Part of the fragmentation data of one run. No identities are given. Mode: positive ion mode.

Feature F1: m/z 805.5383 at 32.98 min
```text
* 133.0840 -> 23,
* 184.0704 -> 100,
* 185.0734 -> 15,
* 207.9699 -> 4,
* 274.7302 -> 4,
* 292.2308 -> 5,
* 440.8098 -> 4,
* 485.2279 -> 4,
* 606.4835 -> 4,
* 674.6813 -> 4
```

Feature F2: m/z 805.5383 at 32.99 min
```text
* 413.2704 -> 97,
* 414.2590 -> 100,
* 415.3470 -> 72,
* 620.6236 -> 28,
* 661.5061 -> 7,
* 662.4711 -> 19,
* 707.6400 -> 7,
* 770.6455 -> 5,
* 787.7898 -> 13,
* 788.6930 -> 67
```

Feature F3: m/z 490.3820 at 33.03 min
```text
* 318.1175 -> 10,
* 378.0742 -> 24,
* 391.4039 -> 100,
* 402.1787 -> 7,
* 405.3349 -> 13,
* 430.1067 -> 8,
* 472.4128 -> 38,
* 473.1369 -> 13,
* 481.3869 -> 13,
* 488.2135 -> 12
```

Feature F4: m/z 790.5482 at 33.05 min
```text
* 184.0704 -> 100,
* 185.0746 -> 9,
* 568.7525 -> 3,
* 572.2114 -> 13
```

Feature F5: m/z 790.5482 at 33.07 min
```text
* 572.3047 -> 100,
* 605.5022 -> 45,
* 693.4601 -> 30,
* 727.4177 -> 17,
* 731.5393 -> 99,
* 747.5934 -> 27,
* 764.2815 -> 39,
* 769.8127 -> 19,
* 772.3396 -> 34,
* 779.9901 -> 20
```

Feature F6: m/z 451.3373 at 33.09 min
```text
* 244.9367 -> 47,
* 367.0388 -> 16,
* 391.3646 -> 55,
* 392.2320 -> 55,
* 393.1431 -> 12,
* 395.1996 -> 43,
* 409.0439 -> 14,
* 432.9024 -> 42,
* 433.5085 -> 100,
* 434.3882 -> 13
```

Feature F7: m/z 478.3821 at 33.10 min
```text
* 375.3714 -> 21,
* 394.2530 -> 28,
* 399.2364 -> 20,
* 404.2050 -> 14,
* 418.4148 -> 14,
* 419.3078 -> 16,
* 421.3697 -> 17,
* 436.0379 -> 20,
* 460.4410 -> 91,
* 461.3606 -> 100
```

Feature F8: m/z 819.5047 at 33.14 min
```text
* 184.0543 -> 9,
* 382.2260 -> 11,
* 633.7039 -> 9,
* 719.5443 -> 9,
* 721.5950 -> 8,
* 759.1503 -> 12,
* 760.7074 -> 27,
* 801.6029 -> 58,
* 803.5554 -> 16,
* 819.5085 -> 100
```

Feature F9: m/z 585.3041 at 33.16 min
```text
* 194.9968 -> 100,
* 413.3388 -> 17,
* 485.2525 -> 6,
* 497.3721 -> 5,
* 527.3812 -> 6,
* 541.0068 -> 5,
* 567.2874 -> 23,
* 568.1035 -> 8,
* 568.7104 -> 19,
* 576.5975 -> 9
```

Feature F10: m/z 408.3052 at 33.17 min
```text
* 156.0732 -> 100,
* 243.0899 -> 32,
* 269.7184 -> 44,
* 278.1917 -> 39,
* 348.2630 -> 90,
* 349.0657 -> 38,
* 391.7216 -> 53
```

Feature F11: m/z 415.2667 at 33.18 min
```text
* 171.0027 -> 9,
* 172.0062 -> 6,
* 189.0130 -> 18,
* 190.0164 -> 12,
* 191.0180 -> 2,
* 301.1367 -> 34,
* 302.1403 -> 77,
* 303.1426 -> 24,
* 415.2664 -> 100
```

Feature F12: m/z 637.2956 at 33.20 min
```text
* 147.1147 -> 13,
* 184.0704 -> 4,
* 239.0430 -> 9,
* 295.1056 -> 5,
* 337.0187 -> 61,
* 393.0807 -> 69,
* 469.1103 -> 22,
* 525.1719 -> 85,
* 581.2341 -> 100,
* 637.2974 -> 7
```

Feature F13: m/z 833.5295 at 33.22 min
```text
* 124.9985 -> 4,
* 163.1092 -> 9,
* 184.0706 -> 100,
* 185.0741 -> 11,
* 219.1711 -> 31,
* 362.1643 -> 4,
* 552.3318 -> 11,
* 562.0712 -> 4,
* 746.4689 -> 33,
* 770.4938 -> 8
```

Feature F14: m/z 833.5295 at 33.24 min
```text
* 429.2908 -> 14,
* 552.3837 -> 21,
* 666.6681 -> 17,
* 704.3624 -> 100,
* 742.5383 -> 28,
* 746.6613 -> 79,
* 748.1548 -> 17,
* 760.4252 -> 21,
* 770.6249 -> 36,
* 815.5720 -> 52
```

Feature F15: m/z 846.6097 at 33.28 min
```text
* 281.0086 -> 5,
* 661.6455 -> 100,
* 759.5652 -> 10,
* 786.4731 -> 7,
* 787.5253 -> 13,
* 788.7360 -> 5,
* 811.0012 -> 9,
* 816.1306 -> 5,
* 828.6184 -> 31,
* 829.5515 -> 5
```

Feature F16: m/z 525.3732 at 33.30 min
```text
* 109.1004 -> 6,
* 184.0702 -> 12,
* 239.0435 -> 31,
* 295.1085 -> 5,
* 331.9230 -> 5,
* 337.0196 -> 12,
* 355.9207 -> 9,
* 393.0799 -> 5,
* 413.0464 -> 13,
* 469.1108 -> 100
```

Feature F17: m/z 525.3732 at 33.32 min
```text
* 377.1300 -> 7,
* 423.2544 -> 7,
* 465.3488 -> 22,
* 467.1758 -> 10,
* 469.1371 -> 100,
* 470.1997 -> 17,
* 483.4684 -> 7,
* 507.5041 -> 75,
* 508.5147 -> 31,
* 516.9440 -> 12
```

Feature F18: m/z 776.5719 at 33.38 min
```text
* 184.0724 -> 47,
* 386.0419 -> 10,
* 474.5533 -> 7,
* 591.6193 -> 37,
* 635.7244 -> 10,
* 717.6005 -> 7,
* 733.6791 -> 7,
* 740.7194 -> 7,
* 758.6884 -> 100,
* 768.0471 -> 12
```

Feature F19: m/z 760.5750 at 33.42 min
```text
* 184.0256 -> 84,
* 299.2119 -> 41,
* 431.1470 -> 4,
* 485.3371 -> 65,
* 505.2462 -> 4,
* 547.3679 -> 3,
* 575.5118 -> 7,
* 617.4322 -> 41,
* 742.6810 -> 14,
* 743.5966 -> 100
```

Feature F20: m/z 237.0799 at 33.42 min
```text
* 116.9665 -> 78,
* 134.9767 -> 10,
* 195.0332 -> 100,
* 237.0800 -> 7
```

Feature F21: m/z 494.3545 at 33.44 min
```text
* 155.0082 -> 4,
* 322.3423 -> 100,
* 340.3527 -> 43,
* 420.3177 -> 12,
* 476.3427 -> 20,
* 494.3527 -> 19
```

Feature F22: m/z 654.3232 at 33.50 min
```text
* 549.4588 -> 4,
* 554.4540 -> 3,
* 569.3997 -> 4,
* 594.4398 -> 7,
* 618.5509 -> 4,
* 636.4131 -> 18,
* 637.3549 -> 100
```

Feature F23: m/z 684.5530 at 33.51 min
```text
* 97.0998 -> 7,
* 111.1156 -> 6,
* 117.0894 -> 8,
* 133.0841 -> 100,
* 177.1096 -> 27,
* 221.0811 -> 9,
* 341.0129 -> 14,
* 355.0652 -> 18,
* 359.0232 -> 20,
* 429.0821 -> 17
```

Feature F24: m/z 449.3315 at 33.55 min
```text
* 260.7145 -> 8,
* 364.9336 -> 7,
* 389.3943 -> 18,
* 391.2927 -> 6,
* 393.1220 -> 11,
* 405.3722 -> 8,
* 406.1949 -> 15,
* 407.1241 -> 8,
* 431.3262 -> 100,
* 449.3285 -> 92
```

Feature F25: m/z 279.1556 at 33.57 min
```text
* 149.0434 -> 17,
* 154.0115 -> 3,
* 166.9945 -> 33,
* 205.0035 -> 100,
* 219.0848 -> 6,
* 223.1119 -> 3,
* 238.0022 -> 3,
* 251.3094 -> 3,
* 261.2118 -> 38
```

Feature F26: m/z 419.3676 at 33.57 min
```text
* 93.0534 -> 26,
* 101.0583 -> 28,
* 115.0738 -> 33,
* 119.0685 -> 23,
* 119.0841 -> 11,
* 131.0684 -> 100,
* 133.0842 -> 58,
* 149.0213 -> 43,
* 149.0786 -> 77,
* 167.0891 -> 40
```

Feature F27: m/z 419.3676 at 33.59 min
```text
* 127.0486 -> 13,
* 130.9624 -> 26,
* 148.9683 -> 53,
* 167.0735 -> 32,
* 275.1279 -> 23,
* 309.2603 -> 29,
* 327.2959 -> 57,
* 371.4015 -> 11,
* 383.2973 -> 12,
* 401.3291 -> 100
```

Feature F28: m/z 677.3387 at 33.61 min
```text
* 578.6551 -> 37,
* 592.1983 -> 49,
* 616.3174 -> 38,
* 617.0538 -> 46,
* 618.8391 -> 68,
* 619.5081 -> 49,
* 628.5836 -> 33,
* 641.3997 -> 49,
* 659.4919 -> 100,
* 668.0653 -> 60
```

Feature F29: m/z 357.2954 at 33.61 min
```text
* 115.0373 -> 25,
* 209.9103 -> 4,
* 227.9219 -> 47,
* 237.9175 -> 11,
* 267.9637 -> 24,
* 276.8110 -> 8,
* 287.0031 -> 6,
* 298.8438 -> 4,
* 316.8535 -> 100,
* 326.8486 -> 20
```

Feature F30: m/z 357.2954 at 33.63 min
```text
* 115.0483 -> 54,
* 132.9668 -> 28,
* 213.1356 -> 4,
* 227.1423 -> 32,
* 245.2216 -> 100,
* 265.3061 -> 6,
* 297.0923 -> 10,
* 339.1743 -> 49,
* 340.1335 -> 21,
* 349.0367 -> 18
```

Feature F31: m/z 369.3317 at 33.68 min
```text
* 95.0842 -> 7,
* 97.0999 -> 3,
* 102.0899 -> 3,
* 109.0997 -> 6,
* 123.1153 -> 4,
* 161.1298 -> 3,
* 324.3215 -> 51,
* 327.0732 -> 100
```

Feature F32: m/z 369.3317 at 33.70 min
```text
* 85.0533 -> 100,
* 243.2979 -> 12,
* 267.2645 -> 90,
* 285.2316 -> 70,
* 309.1751 -> 13,
* 313.1900 -> 17,
* 324.3155 -> 37,
* 327.0759 -> 69,
* 339.2636 -> 32,
* 351.1772 -> 77
```

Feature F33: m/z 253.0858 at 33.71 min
```text
* 108.9250 -> 45,
* 116.9663 -> 36,
* 132.9611 -> 13,
* 150.9535 -> 14,
* 168.9814 -> 100,
* 192.9996 -> 17,
* 195.0331 -> 36,
* 211.0267 -> 12,
* 229.9200 -> 72,
* 239.9154 -> 15
```

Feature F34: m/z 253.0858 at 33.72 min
```text
* 169.0854 -> 11,
* 175.0398 -> 11,
* 176.9932 -> 9,
* 193.0578 -> 43,
* 195.0168 -> 100,
* 197.2068 -> 12,
* 207.1848 -> 10,
* 210.9923 -> 78,
* 235.2043 -> 89,
* 236.2217 -> 8
```

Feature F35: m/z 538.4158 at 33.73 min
```text
* 104.1057 -> 100,
* 124.9981 -> 4,
* 167.9773 -> 8,
* 184.0705 -> 19,
* 477.2646 -> 5,
* 538.4146 -> 41
```

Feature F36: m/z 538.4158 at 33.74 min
```text
* 168.0054 -> 6,
* 283.0745 -> 9,
* 453.0609 -> 7,
* 477.2382 -> 34,
* 478.2721 -> 7,
* 479.2783 -> 6,
* 505.0769 -> 37,
* 520.5162 -> 45,
* 521.1696 -> 100,
* 522.1394 -> 7
```

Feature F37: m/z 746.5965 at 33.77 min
```text
* 184.0016 -> 100,
* 219.1450 -> 14,
* 220.1722 -> 8,
* 547.3365 -> 7,
* 605.5825 -> 28,
* 631.7377 -> 4,
* 686.5576 -> 3,
* 711.6594 -> 3,
* 728.5232 -> 24,
* 729.5258 -> 28
```

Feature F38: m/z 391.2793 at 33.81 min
```text
* 71.0846 -> 7,
* 113.0860 -> 28,
* 148.9923 -> 85,
* 166.9516 -> 17,
* 260.9980 -> 37,
* 279.1098 -> 100
```

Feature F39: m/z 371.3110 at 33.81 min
```text
* 101.0585 -> 10,
* 111.0426 -> 22,
* 116.9665 -> 14,
* 129.0529 -> 25,
* 147.0632 -> 6,
* 195.0333 -> 100,
* 268.9459 -> 7,
* 310.9927 -> 9,
* 329.0023 -> 9,
* 353.0396 -> 4
```

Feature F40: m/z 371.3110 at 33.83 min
```text
* 128.9850 -> 20,
* 146.9569 -> 20,
* 241.0937 -> 29,
* 259.1282 -> 100,
* 329.0410 -> 6,
* 353.1411 -> 4,
* 355.0183 -> 9
```

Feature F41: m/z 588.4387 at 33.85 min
```text
* 101.0584 -> 12,
* 111.0425 -> 18,
* 129.0527 -> 13,
* 157.1199 -> 4,
* 201.1089 -> 22,
* 313.2326 -> 100
```

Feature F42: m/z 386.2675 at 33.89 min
```text
* 197.0486 -> 18,
* 256.0825 -> 18,
* 297.2350 -> 22,
* 305.3668 -> 40,
* 312.2498 -> 16,
* 325.2232 -> 20,
* 326.3255 -> 46,
* 344.1608 -> 19,
* 368.3041 -> 100,
* 369.2274 -> 81
```

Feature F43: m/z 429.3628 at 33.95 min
```text
* 98.9830 -> 100,
* 149.0426 -> 3,
* 208.9501 -> 50,
* 318.9182 -> 8,
* 341.0124 -> 7,
* 359.0233 -> 10,
* 361.9573 -> 4,
* 370.9567 -> 9,
* 371.9523 -> 7
```

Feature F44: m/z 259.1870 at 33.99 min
```text
* 96.0613 -> 29,
* 96.8575 -> 34,
* 103.0059 -> 31,
* 114.9120 -> 62,
* 135.9749 -> 33,
* 149.1295 -> 36,
* 156.9577 -> 82,
* 190.0614 -> 33,
* 217.0146 -> 100,
* 241.1536 -> 46
```

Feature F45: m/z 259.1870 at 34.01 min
```text
* 128.9867 -> 15,
* 140.9668 -> 8,
* 147.0073 -> 100,
* 159.0959 -> 10,
* 213.1051 -> 8,
* 216.0278 -> 8,
* 216.9221 -> 6,
* 223.0288 -> 10,
* 241.1662 -> 66,
* 242.1368 -> 41
```

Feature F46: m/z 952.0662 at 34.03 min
```text
* 549.5890 -> 6,
* 613.4416 -> 51,
* 614.3286 -> 7,
* 865.5839 -> 5,
* 866.5845 -> 4,
* 889.6698 -> 6,
* 892.7389 -> 7,
* 894.7209 -> 5,
* 933.7330 -> 18,
* 935.0245 -> 100
```

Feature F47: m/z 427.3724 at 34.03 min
```text
* 99.1159 -> 4,
* 101.0583 -> 41,
* 111.0424 -> 100,
* 129.0527 -> 85,
* 147.0629 -> 9,
* 269.2067 -> 21
```

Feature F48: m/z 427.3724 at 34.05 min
```text
* 128.9669 -> 15,
* 269.1236 -> 100,
* 287.1139 -> 30,
* 367.2832 -> 4,
* 409.2701 -> 7,
* 410.2757 -> 4
```

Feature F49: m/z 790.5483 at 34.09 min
```text
* 184.1120 -> 9,
* 515.4386 -> 3,
* 591.5171 -> 9,
* 605.5844 -> 100,
* 711.3481 -> 4,
* 730.5698 -> 4,
* 731.5760 -> 9,
* 772.6448 -> 21,
* 773.6653 -> 15,
* 790.5419 -> 40
```

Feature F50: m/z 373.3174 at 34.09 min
```text
* 101.0585 -> 52,
* 102.0617 -> 32,
* 111.0427 -> 100,
* 112.0460 -> 61,
* 129.0529 -> 63,
* 130.0560 -> 41,
* 131.0568 -> 19,
* 187.0936 -> 42,
* 246.9569 -> 41,
* 284.2624 -> 30
```

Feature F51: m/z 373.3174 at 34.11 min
```text
* 129.0124 -> 15,
* 130.0317 -> 17,
* 146.9563 -> 14,
* 148.0254 -> 11,
* 149.1075 -> 10,
* 242.1704 -> 17,
* 243.2105 -> 22,
* 259.1312 -> 19,
* 260.1586 -> 75,
* 261.1437 -> 100
```

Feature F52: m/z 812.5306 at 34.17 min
```text
* 207.9324 -> 75,
* 605.6759 -> 100,
* 627.6532 -> 72,
* 714.6768 -> 52,
* 725.4666 -> 77,
* 727.2712 -> 18,
* 753.6459 -> 18,
* 756.3568 -> 16,
* 776.4049 -> 13,
* 794.6425 -> 21
```

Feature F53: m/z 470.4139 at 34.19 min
```text
* 362.0431 -> 22,
* 363.1250 -> 17,
* 367.1544 -> 22,
* 371.2222 -> 24,
* 385.8906 -> 15,
* 390.2446 -> 15,
* 410.3232 -> 22,
* 412.4028 -> 28,
* 452.2499 -> 74,
* 453.3170 -> 100
```

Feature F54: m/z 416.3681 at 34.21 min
```text
* 119.0839 -> 100,
* 296.3267 -> 25,
* 298.3425 -> 4
```

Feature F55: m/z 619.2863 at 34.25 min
```text
* 361.1377 -> 5,
* 417.2320 -> 8,
* 473.3513 -> 3,
* 507.2505 -> 8,
* 533.2444 -> 4,
* 563.2486 -> 64,
* 589.3080 -> 100
```

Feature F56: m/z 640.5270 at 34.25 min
```text
* 97.1000 -> 8,
* 111.1154 -> 5,
* 117.0895 -> 9,
* 131.0686 -> 3,
* 133.0840 -> 100,
* 177.1095 -> 26,
* 283.2581 -> 4,
* 371.2196 -> 3,
* 619.2762 -> 4
```

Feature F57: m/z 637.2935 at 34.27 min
```text
* 266.9858 -> 3,
* 337.0187 -> 7,
* 353.0205 -> 3,
* 393.0811 -> 15,
* 469.1115 -> 4,
* 525.1719 -> 39,
* 581.2343 -> 100,
* 637.2943 -> 13
```

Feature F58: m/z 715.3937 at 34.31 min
```text
* 547.2078 -> 6,
* 603.2697 -> 65,
* 659.3312 -> 77,
* 715.3937 -> 100
```

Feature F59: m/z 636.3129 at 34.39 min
```text
* 184.0266 -> 12,
* 463.9015 -> 12,
* 519.0734 -> 14,
* 551.0266 -> 28,
* 576.2846 -> 23,
* 578.7222 -> 13,
* 592.0829 -> 20,
* 618.2268 -> 54,
* 619.4116 -> 100,
* 627.7363 -> 51
```

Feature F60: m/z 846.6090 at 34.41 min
```text
* 564.1968 -> 4,
* 660.5840 -> 4,
* 661.6718 -> 100,
* 726.5496 -> 3,
* 759.5414 -> 11,
* 787.4784 -> 3,
* 788.5901 -> 4,
* 803.0153 -> 3,
* 828.6835 -> 21,
* 829.5853 -> 5
```

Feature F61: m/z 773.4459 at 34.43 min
```text
* 184.0982 -> 100,
* 185.0504 -> 18,
* 659.5620 -> 13,
* 712.3914 -> 21,
* 714.4673 -> 16,
* 715.7520 -> 11,
* 730.7421 -> 14,
* 755.1461 -> 39,
* 756.0001 -> 24,
* 756.6581 -> 13
```

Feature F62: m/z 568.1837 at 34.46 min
```text
* 371.1995 -> 32,
* 414.1481 -> 4,
* 483.0893 -> 5,
* 508.2987 -> 4,
* 519.1672 -> 100,
* 523.8480 -> 5,
* 532.5554 -> 4,
* 549.5592 -> 5,
* 550.5673 -> 22,
* 551.4537 -> 26
```

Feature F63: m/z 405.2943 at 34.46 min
```text
* 95.0849 -> 4,
* 149.0211 -> 100,
* 149.1325 -> 4,
* 229.9215 -> 4,
* 305.0742 -> 4,
* 346.8205 -> 5,
* 365.8948 -> 11
```

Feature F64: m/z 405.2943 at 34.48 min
```text
* 113.1139 -> 67,
* 127.1224 -> 62,
* 149.0289 -> 11,
* 261.1161 -> 100,
* 265.0613 -> 17,
* 275.1535 -> 35,
* 279.2033 -> 96,
* 293.2009 -> 24,
* 319.9234 -> 13,
* 387.2642 -> 38
```

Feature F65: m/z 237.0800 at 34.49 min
```text
* 116.9665 -> 77,
* 134.9768 -> 10,
* 195.0333 -> 100,
* 237.0801 -> 7
```

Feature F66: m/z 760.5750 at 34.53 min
```text
* 183.9726 -> 100,
* 219.0756 -> 23,
* 220.0778 -> 9,
* 281.0494 -> 5,
* 575.4399 -> 14,
* 617.4884 -> 9,
* 687.3167 -> 5,
* 715.3689 -> 7,
* 742.6104 -> 25,
* 743.4950 -> 43
```

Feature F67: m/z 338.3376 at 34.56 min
```text
* 238.0533 -> 3,
* 256.2846 -> 100,
* 257.2608 -> 6,
* 266.1671 -> 4,
* 278.9315 -> 4,
* 280.2231 -> 5,
* 303.3564 -> 3,
* 320.2184 -> 36,
* 321.1914 -> 32
```

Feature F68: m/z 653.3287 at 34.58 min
```text
* 117.0084 -> 100,
* 147.0184 -> 21,
* 189.0282 -> 59,
* 211.0485 -> 21,
* 241.0589 -> 38,
* 245.0902 -> 54,
* 353.1829 -> 32,
* 383.1929 -> 17,
* 391.1012 -> 24,
* 447.1625 -> 25
```

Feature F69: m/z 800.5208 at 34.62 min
```text
* 184.0322 -> 62,
* 593.7646 -> 19,
* 615.6119 -> 24,
* 659.6008 -> 16,
* 713.7554 -> 19,
* 715.4507 -> 19,
* 741.5343 -> 32,
* 742.5837 -> 22,
* 757.5439 -> 15,
* 782.7072 -> 100
```

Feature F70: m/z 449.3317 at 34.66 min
```text
* 335.2973 -> 8,
* 363.9240 -> 11,
* 389.1130 -> 21,
* 391.2451 -> 10,
* 393.1073 -> 40,
* 403.4918 -> 9,
* 405.2087 -> 22,
* 407.9520 -> 8,
* 431.3949 -> 100,
* 432.3147 -> 38
```

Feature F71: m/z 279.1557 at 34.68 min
```text
* 149.0601 -> 32,
* 165.2076 -> 3,
* 167.0734 -> 29,
* 195.1172 -> 4,
* 201.1847 -> 5,
* 205.0427 -> 100,
* 219.2117 -> 8,
* 221.1970 -> 4,
* 243.2168 -> 9,
* 261.2162 -> 25
```

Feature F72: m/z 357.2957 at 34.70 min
```text
* 115.0375 -> 24,
* 227.9218 -> 17,
* 237.9176 -> 5,
* 267.9637 -> 29,
* 287.0024 -> 10,
* 298.8424 -> 4,
* 301.1179 -> 3,
* 316.8536 -> 100,
* 317.8559 -> 5,
* 326.8489 -> 20
```

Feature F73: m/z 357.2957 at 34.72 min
```text
* 113.0303 -> 10,
* 115.0405 -> 37,
* 132.9607 -> 18,
* 227.1800 -> 18,
* 245.1398 -> 100,
* 269.0132 -> 10,
* 283.1312 -> 6,
* 315.2287 -> 5,
* 339.0968 -> 28,
* 340.1126 -> 9
```

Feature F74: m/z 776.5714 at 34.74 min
```text
* 184.0563 -> 70,
* 465.3928 -> 13,
* 591.5978 -> 100,
* 635.5679 -> 19,
* 636.5560 -> 10,
* 676.5215 -> 34,
* 709.2113 -> 15,
* 733.9341 -> 20,
* 758.5964 -> 96,
* 759.5927 -> 30
```

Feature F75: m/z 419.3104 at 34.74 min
```text
* 95.0826 -> 6,
* 117.0678 -> 15,
* 149.0211 -> 100,
* 180.1483 -> 6,
* 209.0418 -> 6,
* 252.2862 -> 6,
* 388.4087 -> 7,
* 399.1179 -> 5
```

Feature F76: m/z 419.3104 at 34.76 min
```text
* 127.0634 -> 41,
* 148.9257 -> 8,
* 265.2513 -> 8,
* 274.1872 -> 6,
* 275.0857 -> 100,
* 293.2281 -> 45,
* 384.2084 -> 6,
* 401.3618 -> 21,
* 402.4412 -> 14,
* 410.6542 -> 6
```

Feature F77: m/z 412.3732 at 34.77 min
```text
* 123.1152 -> 2,
* 255.2282 -> 9,
* 272.2545 -> 14,
* 312.2854 -> 52,
* 356.3103 -> 2,
* 412.3730 -> 100
```

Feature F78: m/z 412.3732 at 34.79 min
```text
* 255.1977 -> 10,
* 272.2179 -> 19,
* 301.1393 -> 7,
* 312.2831 -> 100,
* 356.2867 -> 7,
* 394.3457 -> 5,
* 395.3381 -> 4,
* 412.3731 -> 31
```

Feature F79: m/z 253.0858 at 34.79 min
```text
* 108.9250 -> 73,
* 116.9663 -> 52,
* 126.9352 -> 15,
* 132.9611 -> 22,
* 150.9535 -> 15,
* 168.9814 -> 100,
* 192.9995 -> 16,
* 195.0330 -> 36,
* 229.9201 -> 87,
* 239.9152 -> 21
```

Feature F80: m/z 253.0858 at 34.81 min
```text
* 165.1328 -> 6,
* 175.0952 -> 7,
* 177.0426 -> 7,
* 193.0411 -> 34,
* 195.1213 -> 100,
* 197.1361 -> 10,
* 207.2134 -> 9,
* 211.0338 -> 59,
* 217.2129 -> 15,
* 235.1666 -> 70
```

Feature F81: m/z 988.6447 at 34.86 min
```text
* 101.0585 -> 17,
* 111.0425 -> 46,
* 129.0527 -> 24,
* 183.0985 -> 21,
* 201.1089 -> 93,
* 255.1551 -> 11,
* 273.1647 -> 4,
* 313.2325 -> 100,
* 383.1983 -> 4,
* 401.2107 -> 53
```

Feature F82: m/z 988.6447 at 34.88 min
```text
* 313.2426 -> 42,
* 401.2035 -> 18,
* 513.4016 -> 71,
* 601.4047 -> 14,
* 713.5099 -> 100,
* 729.4326 -> 16,
* 841.4689 -> 30,
* 903.3652 -> 9,
* 970.2462 -> 7,
* 971.6044 -> 22
```

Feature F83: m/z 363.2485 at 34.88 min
```text
* 109.1001 -> 13,
* 123.1147 -> 11,
* 149.0211 -> 100,
* 231.9173 -> 11,
* 251.0449 -> 10,
* 263.9686 -> 8,
* 271.9612 -> 14,
* 307.1059 -> 12,
* 322.8477 -> 46,
* 355.3295 -> 8
```

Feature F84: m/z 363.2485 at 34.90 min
```text
* 99.1330 -> 20,
* 148.9485 -> 22,
* 247.0256 -> 100,
* 265.1424 -> 17,
* 303.0928 -> 6,
* 304.9528 -> 4,
* 345.1825 -> 25,
* 346.3272 -> 4
```

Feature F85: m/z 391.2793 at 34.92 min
```text
* 71.0909 -> 8,
* 113.0858 -> 28,
* 148.9940 -> 87,
* 166.9682 -> 18,
* 261.0681 -> 21,
* 279.0946 -> 100
```

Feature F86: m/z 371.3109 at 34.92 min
```text
* 101.0585 -> 6,
* 111.0425 -> 11,
* 116.9664 -> 14,
* 129.0528 -> 12,
* 195.0332 -> 100,
* 268.9458 -> 7,
* 310.9922 -> 9,
* 329.0024 -> 12,
* 353.0401 -> 4
```

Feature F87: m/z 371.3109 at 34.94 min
```text
* 128.9783 -> 25,
* 146.9906 -> 20,
* 195.0447 -> 4,
* 241.1166 -> 30,
* 259.1629 -> 100,
* 329.0212 -> 12,
* 353.2432 -> 8,
* 355.0515 -> 15
```

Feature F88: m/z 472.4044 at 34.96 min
```text
* 339.3340 -> 29,
* 409.1976 -> 36,
* 411.3891 -> 15,
* 412.2898 -> 25,
* 414.2374 -> 39,
* 429.5177 -> 18,
* 437.4314 -> 17,
* 444.4030 -> 59,
* 454.2182 -> 51,
* 455.1621 -> 100
```

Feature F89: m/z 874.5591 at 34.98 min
```text
* 503.3180 -> 4,
* 590.2008 -> 10,
* 689.7203 -> 100,
* 754.6268 -> 9,
* 787.5841 -> 17,
* 814.3947 -> 4,
* 815.7206 -> 4,
* 843.9678 -> 5,
* 856.5901 -> 19,
* 857.5074 -> 5
```

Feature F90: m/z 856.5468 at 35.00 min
```text
* 184.0058 -> 26,
* 638.4200 -> 14,
* 671.7291 -> 6,
* 769.5770 -> 100,
* 770.6826 -> 9,
* 771.4082 -> 14,
* 796.6010 -> 15,
* 797.7454 -> 9,
* 838.8533 -> 18,
* 839.6401 -> 11
```

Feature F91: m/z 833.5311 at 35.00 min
```text
* 107.0477 -> 70,
* 163.1093 -> 100,
* 184.0705 -> 27,
* 213.0878 -> 18,
* 219.1710 -> 80,
* 380.1761 -> 12,
* 486.2163 -> 26,
* 498.2159 -> 26,
* 592.2572 -> 20,
* 746.4689 -> 14
```

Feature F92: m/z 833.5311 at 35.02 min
```text
* 219.1648 -> 3,
* 592.2626 -> 86,
* 646.9537 -> 3,
* 648.2888 -> 100,
* 704.3168 -> 47,
* 746.6229 -> 10,
* 815.7203 -> 4
```

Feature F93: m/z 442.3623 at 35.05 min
```text
* 257.1719 -> 18,
* 270.2670 -> 14,
* 284.3511 -> 16,
* 311.9385 -> 18,
* 313.1720 -> 60,
* 357.1520 -> 30,
* 369.3641 -> 50,
* 382.1591 -> 18,
* 424.4864 -> 49,
* 425.4114 -> 100
```

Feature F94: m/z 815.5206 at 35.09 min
```text
* 184.0252 -> 64,
* 219.1165 -> 40,
* 279.1723 -> 32,
* 505.1931 -> 81,
* 630.6759 -> 39,
* 717.4967 -> 74,
* 753.1288 -> 44,
* 772.0593 -> 31,
* 797.6002 -> 100,
* 798.4653 -> 48
```

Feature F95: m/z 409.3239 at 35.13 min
```text
* 277.0882 -> 11,
* 297.1965 -> 9,
* 320.3673 -> 9,
* 349.2155 -> 34,
* 351.0888 -> 23,
* 353.2648 -> 23,
* 366.1896 -> 9,
* 373.3163 -> 16,
* 391.3322 -> 100,
* 392.2816 -> 30
```

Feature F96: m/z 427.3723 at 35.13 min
```text
* 101.0584 -> 38,
* 111.0425 -> 100,
* 129.0528 -> 69,
* 147.0629 -> 6,
* 269.2068 -> 8,
* 301.1359 -> 7,
* 315.1545 -> 6
```

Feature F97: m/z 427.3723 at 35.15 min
```text
* 111.0839 -> 3,
* 129.0052 -> 14,
* 269.1690 -> 100,
* 287.1672 -> 27,
* 409.3414 -> 8,
* 410.2903 -> 5
```

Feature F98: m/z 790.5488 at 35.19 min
```text
* 184.0023 -> 9,
* 591.4434 -> 18,
* 605.5963 -> 100,
* 606.3662 -> 11,
* 649.3937 -> 8,
* 705.5355 -> 11,
* 731.5619 -> 32,
* 747.6194 -> 6,
* 772.6080 -> 5,
* 773.4471 -> 37
```

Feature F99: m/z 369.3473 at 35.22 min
```text
* 135.1149 -> 8,
* 147.1147 -> 9,
* 161.1302 -> 9,
* 175.1456 -> 4,
* 243.2071 -> 4,
* 259.2382 -> 4,
* 287.2690 -> 4,
* 324.3214 -> 11,
* 327.0732 -> 12,
* 369.3493 -> 100
```

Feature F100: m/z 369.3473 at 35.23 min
```text
* 135.0137 -> 65,
* 161.0887 -> 73,
* 233.1903 -> 99,
* 243.0885 -> 84,
* 257.2187 -> 78,
* 259.1824 -> 83,
* 287.2906 -> 80,
* 324.3085 -> 100,
* 327.0559 -> 68,
* 351.2221 -> 69
```

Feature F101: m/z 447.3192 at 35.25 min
```text
* 141.1056 -> 47,
* 229.1328 -> 39,
* 289.1819 -> 100,
* 307.2728 -> 38,
* 387.0924 -> 56,
* 389.3203 -> 46,
* 391.1391 -> 52,
* 429.1982 -> 86,
* 430.2593 -> 43,
* 431.0789 -> 95
```

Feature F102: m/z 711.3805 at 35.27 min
```text
* 571.5078 -> 24,
* 613.6641 -> 13,
* 626.3762 -> 26,
* 647.9526 -> 12,
* 650.8385 -> 20,
* 652.8052 -> 20,
* 653.4977 -> 100,
* 675.6100 -> 9,
* 692.6163 -> 11,
* 693.4718 -> 65
```

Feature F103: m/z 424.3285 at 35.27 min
```text
* 191.1401 -> 17,
* 203.1400 -> 9,
* 206.1633 -> 51,
* 219.1710 -> 53,
* 297.1806 -> 6,
* 312.2039 -> 28,
* 353.2425 -> 35,
* 368.2656 -> 100,
* 409.3043 -> 37,
* 424.3257 -> 42
```

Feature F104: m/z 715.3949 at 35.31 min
```text
* 547.2085 -> 17,
* 603.2704 -> 100,
* 659.3317 -> 26,
* 715.3945 -> 96
```

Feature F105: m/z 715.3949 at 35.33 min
```text
* 603.3235 -> 11,
* 659.3777 -> 100
```

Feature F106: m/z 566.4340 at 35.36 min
```text
* 369.3014 -> 100,
* 371.0576 -> 11,
* 372.1540 -> 14,
* 481.0135 -> 14,
* 506.1781 -> 13,
* 508.4916 -> 15,
* 522.1182 -> 9,
* 531.5484 -> 13,
* 548.3302 -> 37,
* 549.4271 -> 42
```

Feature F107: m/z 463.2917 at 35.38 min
```text
* 97.0045 -> 15,
* 155.8016 -> 15,
* 184.0915 -> 16,
* 221.0429 -> 17,
* 224.9753 -> 100,
* 327.1917 -> 98,
* 355.7548 -> 17,
* 357.3923 -> 17,
* 401.4293 -> 17,
* 445.3850 -> 20
```

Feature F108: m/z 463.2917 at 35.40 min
```text
* 327.3141 -> 49,
* 355.6846 -> 8,
* 365.1480 -> 6,
* 377.9217 -> 8,
* 392.0086 -> 6,
* 403.2449 -> 29,
* 407.1820 -> 22,
* 427.3071 -> 7,
* 445.3385 -> 100,
* 446.2739 -> 41
```

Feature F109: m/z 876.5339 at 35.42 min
```text
* 594.6225 -> 22,
* 674.3837 -> 18,
* 756.6061 -> 32,
* 789.5120 -> 100,
* 791.3248 -> 41,
* 817.8146 -> 28,
* 825.0645 -> 26,
* 832.2698 -> 26,
* 858.6855 -> 69,
* 859.7214 -> 21
```

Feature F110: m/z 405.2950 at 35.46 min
```text
* 113.0740 -> 39,
* 127.0433 -> 44,
* 148.9812 -> 11,
* 247.0402 -> 17,
* 261.0207 -> 84,
* 275.0392 -> 100,
* 279.1707 -> 24,
* 293.2693 -> 19,
* 387.3145 -> 26,
* 405.2925 -> 17
```

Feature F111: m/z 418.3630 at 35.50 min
```text
* 345.3690 -> 5,
* 358.1595 -> 3,
* 361.0944 -> 3,
* 400.2662 -> 22,
* 401.3073 -> 100,
* 402.2836 -> 4
```

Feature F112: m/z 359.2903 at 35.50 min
```text
* 95.0844 -> 100,
* 97.0999 -> 27,
* 105.0685 -> 31,
* 109.0998 -> 70,
* 121.0631 -> 15,
* 123.1152 -> 42,
* 137.1305 -> 16,
* 239.2334 -> 24,
* 318.8519 -> 58,
* 328.8473 -> 12
```

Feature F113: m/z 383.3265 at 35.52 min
```text
* 95.0844 -> 6,
* 107.0841 -> 3,
* 109.0998 -> 5,
* 121.0632 -> 3,
* 121.0996 -> 3,
* 135.1148 -> 3,
* 175.1092 -> 11,
* 189.1247 -> 7,
* 365.3151 -> 11,
* 383.3258 -> 100
```

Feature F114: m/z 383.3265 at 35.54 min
```text
* 147.1376 -> 4,
* 189.0328 -> 8,
* 257.2281 -> 4,
* 271.2139 -> 11,
* 273.1849 -> 7,
* 323.2287 -> 12,
* 325.2133 -> 10,
* 355.3677 -> 11,
* 365.2415 -> 100,
* 366.1161 -> 5
```

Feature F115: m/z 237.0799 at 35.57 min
```text
* 116.9665 -> 78,
* 134.9768 -> 10,
* 195.0333 -> 100,
* 237.0800 -> 7
```

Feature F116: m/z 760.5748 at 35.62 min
```text
* 183.9824 -> 100,
* 281.0089 -> 4,
* 505.1240 -> 3,
* 575.4890 -> 12,
* 715.4047 -> 10,
* 742.6371 -> 12,
* 743.6219 -> 6
```

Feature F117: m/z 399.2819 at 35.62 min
```text
* 98.9829 -> 4,
* 101.0585 -> 6,
* 101.0947 -> 4,
* 111.0427 -> 12,
* 129.0529 -> 8,
* 143.0085 -> 7,
* 199.0699 -> 37,
* 299.1575 -> 10,
* 381.3111 -> 8,
* 399.2823 -> 100
```

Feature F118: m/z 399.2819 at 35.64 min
```text
* 129.0200 -> 4,
* 199.0023 -> 15,
* 255.1861 -> 25,
* 273.1799 -> 6,
* 299.1338 -> 100,
* 339.1947 -> 4,
* 381.3203 -> 29,
* 399.2879 -> 23
```

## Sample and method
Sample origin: Homo sapiens
Mass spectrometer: LTQ Orbitrap Velos
Strain: Calu-3
Extract: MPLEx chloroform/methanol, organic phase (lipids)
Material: cultured lung cells, lipid extract
Treatment: pandemic H1N1 influenza virus (Cal04)
Time: 48 h
Method: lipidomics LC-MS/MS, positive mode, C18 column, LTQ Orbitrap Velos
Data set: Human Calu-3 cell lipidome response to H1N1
